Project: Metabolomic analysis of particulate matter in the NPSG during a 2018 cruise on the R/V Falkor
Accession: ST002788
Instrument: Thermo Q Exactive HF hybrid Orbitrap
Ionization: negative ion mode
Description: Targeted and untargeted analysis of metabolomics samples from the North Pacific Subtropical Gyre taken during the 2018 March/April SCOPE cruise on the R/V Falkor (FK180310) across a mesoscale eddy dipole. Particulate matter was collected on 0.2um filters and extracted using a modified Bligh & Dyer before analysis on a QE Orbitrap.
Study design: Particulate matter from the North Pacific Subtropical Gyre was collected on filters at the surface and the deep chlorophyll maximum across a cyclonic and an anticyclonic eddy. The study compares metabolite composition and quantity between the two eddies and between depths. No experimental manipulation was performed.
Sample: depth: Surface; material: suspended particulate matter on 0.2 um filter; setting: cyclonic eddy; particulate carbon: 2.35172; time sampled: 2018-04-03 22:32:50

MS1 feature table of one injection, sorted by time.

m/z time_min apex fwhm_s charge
123.901 17.45 3.3e5 149 -
60.958 17.45 2.1e5 11 -
61.009 17.45 1.6e5 31 -
119.060 17.45 1.1e5 5 -
238.892 17.45 1.0e5 18 -
289.130 17.45 8.4e4 9 -
121.028 17.47 1.9e5 23 -
80.964 17.48 6.3e5 28 -
61.027 17.48 2.5e5 13 -
60.979 17.48 1.6e5 13 -
128.034 17.48 1.0e5 17 -
61.009 17.50 1.5e5 24 -
80.011 17.50 1.2e5 13 -
160.979 17.51 8.4e4 26 -
61.017 17.53 4.9e5 5 -
166.054 17.53 8.5e4 8 -
60.967 17.54 6.2e5 9 -
61.027 17.54 2.4e5 5 -
227.408 17.54 1.6e5 17 -
95.979 17.54 1.3e5 73 -
171.102 17.54 9.4e4 15 -
259.119 17.56 1.3e5 16 -
115.075 17.57 4.0e5 37 -
125.899 17.57 2.0e5 16 -
348.870 17.59 1.3e5 27 -
214.071 17.62 3.4e5 81 -
83.993 17.62 1.3e5 32 -
133.059 17.62 1.1e5 26 -
149.994 17.62 1.1e5 8 -
191.056 17.64 1.4e5 40 -
140.046 17.65 1.4e5 9 -
110.043 17.65 1.2e5 13 -
138.019 17.65 8.8e4 14 -
110.024 17.67 9.9e4 26 -
160.062 17.67 9.1e4 6 -
289.130 17.68 1.0e5 16 -
66.009 17.73 6.5e5 6 -
94.004 17.73 2.4e5 8 -
161.046 17.73 2.0e5 13 -
150.030 17.73 1.9e5 11 -
